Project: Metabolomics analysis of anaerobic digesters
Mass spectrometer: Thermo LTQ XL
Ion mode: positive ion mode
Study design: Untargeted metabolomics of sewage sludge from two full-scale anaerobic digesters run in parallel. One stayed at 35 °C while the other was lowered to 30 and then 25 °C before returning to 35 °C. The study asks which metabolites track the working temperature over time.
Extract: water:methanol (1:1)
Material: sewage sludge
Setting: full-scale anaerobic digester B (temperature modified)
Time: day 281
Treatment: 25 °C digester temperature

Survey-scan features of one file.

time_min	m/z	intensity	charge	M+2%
0.06	64.015	2.3e5	-	-
0.10	64.015	3.2e5	-	-
0.10	59.060	2.0e5	-	-
0.11	325.071	9.8e3	-	-
0.13	60.044	2.8e5	-	-
0.16	60.044	3.5e5	-	-
0.16	118.086	1.1e4	-	-
0.19	164.110	1.5e5	-	-
0.22	60.044	3.5e5	-	-
0.22	74.096	6.9e4	-	-
0.24	111.066	1.1e4	-	-
0.24	166.975	1.0e4	-	-
0.24	286.108	9.1e3	-	-
0.26	286.122	8.6e3	-	-
0.29	133.027	9.3e3	-	-
0.30	59.060	1.8e5	-	-
0.35	144.982	5.6e4	-	-
0.35	440.903	1.9e4	-	-
0.37	277.960	4.5e4	-	-
0.37	180.976	2.6e4	-	-
0.38	260.933	1.7e5	-	-
0.38	64.015	1.7e5	-	-
0.38	262.929	2.0e4	-	-
0.40	330.209	2.4e5	1	3
0.40	344.225	1.8e5	1	-
0.40	268.103	1.4e5	1	3
0.40	358.241	6.5e4	1	-
0.40	380.337	1.3e4	-	-
0.42	316.194	4.5e4	1	-
0.42	351.139	8.7e3	-	-
0.43	424.363	1.4e4	-	-
0.45	60.044	3.7e5	-	-
0.48	60.044	3.2e5	-	-
0.48	269.106	8.6e3	-	-
0.50	88.075	3.6e5	-	-
0.50	468.388	1.8e4	1	-
0.54	427.377	1.0e5	1	-
0.54	481.275	1.3e4	-	-
0.56	512.414	1.9e4	1	-
0.56	368.028	1.6e4	-	-
0.56	536.436	1.5e4	-	-
0.56	310.240	8.0e3	-	-
0.57	270.279	4.2e4	-	-
0.59	228.961	2.4e4	-	-
0.59	372.274	1.8e4	-	-
0.59	277.127	1.7e4	-	-
0.59	264.159	1.5e4	-	-
0.59	133.027	1.3e4	-	-
0.59	408.931	1.0e4	-	-
0.61	333.299	7.6e4	1	-
0.61	361.331	1.6e4	-	-
0.61	286.118	1.5e4	-	-
0.61	245.988	1.4e4	-	-
0.61	227.127	1.4e4	-	-
0.61	306.300	1.3e4	-	-
0.61	149.022	1.0e4	-	-
0.61	296.225	9.5e3	-	-
0.61	275.257	8.1e3	-	-
0.62	391.341	2.3e4	-	-
0.62	378.357	8.8e3	-	-
0.64	350.326	7.5e4	1	-
0.64	319.284	7.4e4	1	-
0.64	336.310	6.4e4	1	-
0.64	377.326	2.7e4	-	-
0.64	364.342	2.4e4	1	-
0.64	408.367	2.2e4	-	-
0.64	347.315	1.8e4	-	-
0.64	480.425	1.2e4	-	-
0.64	422.383	1.1e4	-	-
0.64	279.137	1.0e4	-	-
0.64	308.170	1.0e4	-	-
0.64	184.060	9.9e3	-	-
0.65	249.205	2.1e4	-	-
0.65	308.279	1.5e4	-	-
0.65	152.959	1.1e4	-	-
0.65	247.154	8.4e3	-	-
0.65	149.074	8.4e3	-	-
0.65	540.533	8.3e3	-	-
0.67	432.237	7.7e4	1	-
0.67	415.211	7.2e4	1	-
0.67	466.409	2.2e4	1	-
0.67	357.311	1.8e4	-	-
0.67	291.216	1.5e4	-	-
0.67	293.195	1.3e4	-	-
0.67	233.174	9.2e3	-	-
0.68	394.352	3.8e4	1	-
0.68	445.233	2.9e4	1	-
0.68	474.247	2.8e4	1	-
0.68	425.135	2.4e4	-	-
0.68	216.159	2.4e4	-	-
0.68	235.154	1.5e4	-	-
0.68	314.093	1.4e4	-	-
0.68	183.078	1.2e4	-	-
0.68	369.169	1.2e4	-	-
0.70	363.310	2.9e4	-	-
0.70	524.450	1.4e4	-	-
0.72	88.075	3.4e5	-	-
0.72	258.242	5.3e4	-	-
0.72	380.337	4.7e4	-	-
0.72	228.195	3.8e4	-	-
